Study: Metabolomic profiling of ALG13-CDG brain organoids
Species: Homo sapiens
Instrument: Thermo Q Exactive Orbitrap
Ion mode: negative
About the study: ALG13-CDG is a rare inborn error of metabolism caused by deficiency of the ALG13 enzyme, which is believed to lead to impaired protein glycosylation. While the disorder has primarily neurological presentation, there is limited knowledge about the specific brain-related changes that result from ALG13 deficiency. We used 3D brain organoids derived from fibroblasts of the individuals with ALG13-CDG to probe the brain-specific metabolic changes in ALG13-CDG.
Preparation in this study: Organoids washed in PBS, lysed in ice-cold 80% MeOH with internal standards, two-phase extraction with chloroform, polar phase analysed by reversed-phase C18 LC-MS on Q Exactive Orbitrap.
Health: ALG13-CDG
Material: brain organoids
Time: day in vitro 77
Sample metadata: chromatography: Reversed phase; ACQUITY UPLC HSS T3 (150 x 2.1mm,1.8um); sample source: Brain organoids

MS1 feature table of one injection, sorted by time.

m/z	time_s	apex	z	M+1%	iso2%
340.033	344	1.6e6	1	13	21
446.089	344	1.0e6	1	19	-
419.066	344	8.4e5	-	-	-
253.987	344	8.0e5	1	10	-
232.059	346	5.4e5	-	-	-
342.028	346	6.0e5	-	-	-
212.075	347	1.1e7	-	-	-
341.031	347	2.4e6	-	-	-
119.035	348	4.0e6	-	-	-
119.035	350	4.9e6	-	-	-
115.921	351	2.2e6	-	-	-
155.002	354	3.2e6	-	-	-
116.929	359	9.3e6	-	-	-
115.921	359	2.5e6	-	-	-
119.035	360	4.8e6	-	-	-
221.958	360	2.1e6	-	-	-
302.963	360	7.1e5	-	-	-
271.940	360	1.7e6	-	-	-
177.968	360	1.3e6	-	-	-
303.961	360	1.0e6	-	-	-
146.046	361	2.2e6	-	-	-
119.035	364	5.5e6	-	-	-
223.020	364	6.3e5	-	-	-
213.908	365	1.1e6	-	-	-
317.976	365	2.5e6	-	-	-
316.978	365	1.9e6	1	8	39
174.955	365	7.1e5	-	-	-
141.017	367	1.3e7	-	-	-
220.960	367	1.4e6	-	-	-
146.046	369	1.2e7	-	-	-
141.017	372	1.4e7	-	-	-
178.973	372	6.0e5	-	-	-
116.929	373	1.2e7	-	-	-
300.127	373	5.7e5	-	-	-
128.035	380	5.6e6	-	-	-
102.056	381	5.7e6	-	-	-
116.929	382	1.1e7	-	-	-
157.091	385	3.2e6	-	-	-
128.035	386	1.2e7	1	5	-
102.056	387	9.0e6	-	-	-
293.099	387	1.1e6	1	12	-
315.081	388	3.9e6	1	11	2
350.016	388	2.1e6	1	11	-
183.971	388	1.2e6	-	-	-
349.018	388	1.1e6	-	-	-
201.981	388	6.5e5	-	-	-
194.906	388	6.2e5	-	-	-
119.035	389	4.9e6	-	-	-
245.971	389	2.8e6	1	7	-
244.023	389	1.0e6	1	7	-
147.043	389	5.8e5	-	-	-
116.929	391	1.0e7	-	-	-
119.035	391	4.9e6	-	-	-
98.025	392	1.4e6	-	-	-
102.056	393	8.0e6	1	4	-
262.984	393	2.7e6	-	-	-
266.005	393	7.6e5	-	-	-
261.986	394	2.4e6	-	-	-
146.049	396	8.2e5	-	-	-
119.035	397	5.4e6	-	-	-
115.921	397	2.8e6	-	-	-
117.019	397	1.2e6	1	5	-
168.028	397	3.1e6	1	5	-
263.982	397	9.9e5	-	-	-
132.030	399	7.6e6	-	-	-
146.049	399	6.6e5	-	-	-
228.049	400	2.2e6	-	-	-
132.030	401	1.2e7	-	-	-
141.017	401	1.2e7	-	-	-
116.929	402	1.2e7	-	-	-
75.009	407	1.0e6	-	-	-
301.065	407	5.8e5	-	-	-
141.017	408	1.5e7	-	-	-
219.081	409	1.1e6	1	9	-
116.929	412	1.5e7	-	-	-
333.059	412	2.5e6	1	10	-
248.969	412	1.9e6	1	7	-
88.041	412	1.5e6	-	-	-
114.020	412	6.6e5	-	-	-
214.033	413	2.0e6	1	7	-
247.971	413	1.5e6	1	7	35
115.004	413	6.7e5	-	-	-
287.049	414	9.1e5	-	-	-
221.946	416	6.3e5	-	-	-
116.929	418	1.7e7	-	-	-
144.103	418	7.3e5	-	-	-
236.015	418	7.2e5	-	-	-
141.017	419	1.6e7	-	-	-
96.970	422	7.2e6	-	-	-
377.100	425	7.1e5	-	-	-
96.970	428	8.5e6	-	-	-
241.012	430	1.3e6	1	6	-
258.038	430	8.1e5	-	-	-
96.970	432	8.8e6	-	-	-
302.963	435	8.9e5	-	-	-
132.030	437	7.9e6	-	-	-
115.921	437	3.9e6	-	-	-
270.942	437	6.2e5	-	-	-
96.970	437	1.0e7	-	-	-
221.958	437	2.0e6	-	-	-
273.038	437	1.7e6	-	-	-
303.961	437	1.3e6	-	-	-
96.970	441	1.1e7	-	-	-
119.035	443	6.5e6	-	-	-
272.054	445	5.7e5	-	-	-
236.971	447	1.0e7	-	-	-
271.940	447	2.9e6	-	-	-
177.968	447	1.2e6	-	-	-
140.986	449	7.0e5	-	-	-
167.997	453	4.1e6	-	-	-
274.104	453	6.7e5	-	-	-
167.997	455	4.1e6	-	-	-
335.074	456	5.5e5	-	-	-
288.083	456	7.1e5	-	-	-
280.176	457	6.8e5	-	-	-
152.002	458	1.2e6	-	-	-
140.108	459	2.3e6	-	-	-
267.072	460	1.3e6	-	-	-
171.028	460	6.8e5	-	-	-
447.063	460	5.4e5	-	-	-
425.080	462	3.6e6	-	-	-
115.921	465	5.5e6	-	-	-
262.166	465	1.5e6	-	-	-
235.974	466	1.8e7	-	-	-
236.971	466	9.9e6	-	-	-
207.952	466	6.6e5	-	-	-
236.971	468	9.9e6	-	-	-
135.030	469	6.6e6	-	-	-
235.974	471	1.8e7	-	-	-
236.971	471	1.0e7	1	7	-
195.051	471	2.3e6	-	-	-
487.101	471	8.2e5	1	14	-
547.122	471	2.8e6	1	17	4
165.041	471	1.6e6	1	7	-
245.043	473	6.8e6	-	-	-
135.030	476	1.3e7	-	-	-
236.971	476	9.7e6	-	-	-
235.974	476	1.7e7	-	-	-
155.002	476	8.7e6	-	-	-
245.043	476	8.0e6	-	-	-
115.921	478	6.5e6	-	-	-
135.030	479	1.4e7	-	-	-
445.053	483	9.8e6	1	12	2
391.094	483	3.3e6	1	12	5
467.036	483	1.2e6	-	-	-
96.970	484	1.6e7	-	-	-
135.030	484	1.5e7	-	-	-
115.921	485	7.1e6	-	-	-
96.970	487	1.7e7	-	-	-
135.030	487	1.6e7	1	5	-
413.076	487	9.2e5	-	-	-
238.969	487	1.6e6	-	-	-
236.971	488	1.0e7	-	-	-
208.950	488	3.7e6	-	-	-
217.033	488	6.5e5	-	-	-
135.030	488	1.8e7	1	4	1
235.974	488	1.8e7	-	-	-
195.044	488	3.0e6	-	-	-
96.970	489	1.8e7	-	-	-
122.025	493	4.3e6	-	-	-
99.009	493	1.1e6	-	-	-
115.921	495	8.7e6	-	-	-
154.088	495	9.0e5	-	-	-
119.035	496	7.1e6	-	-	-
127.001	496	4.2e6	-	-	-
237.091	496	7.3e5	-	-	-
72.993	496	6.2e5	-	-	-
197.059	496	5.9e5	-	-	-
158.893	498	5.6e5	-	-	-
134.047	499	1.2e6	-	-	-
322.187	501	2.2e6	-	-	-
172.958	501	1.1e6	-	-	-
222.015	501	8.6e5	-	-	-
290.953	501	7.4e5	-	-	-
240.122	501	7.2e5	-	-	-
164.896	502	6.0e5	-	-	-
121.030	502	5.2e6	-	-	-
300.127	502	2.0e6	-	-	-
105.019	502	1.5e6	-	-	-
160.893	502	1.0e6	-	-	-
130.087	502	5.6e5	-	-	-
115.921	503	1.1e7	-	-	-
158.119	503	6.7e6	1	9	-
117.929	503	4.4e6	1	8	-
94.981	503	2.0e6	-	-	-
142.020	503	1.9e6	-	-	-
132.924	503	1.6e6	-	-	-
99.926	503	1.6e6	-	-	-
162.894	503	1.5e6	-	-	-
240.871	503	1.4e6	-	-	-
218.981	503	6.6e5	-	-	-
190.950	503	6.1e5	-	-	-
169.018	503	5.5e5	-	-	-
327.046	503	1.8e6	-	-	-
156.895	503	9.8e5	-	-	-
238.870	503	9.8e5	-	-	-
159.894	503	9.8e5	-	-	-
204.904	503	6.1e5	-	-	-
161.894	503	5.9e5	-	-	-
155.002	504	1.3e7	-	-	-
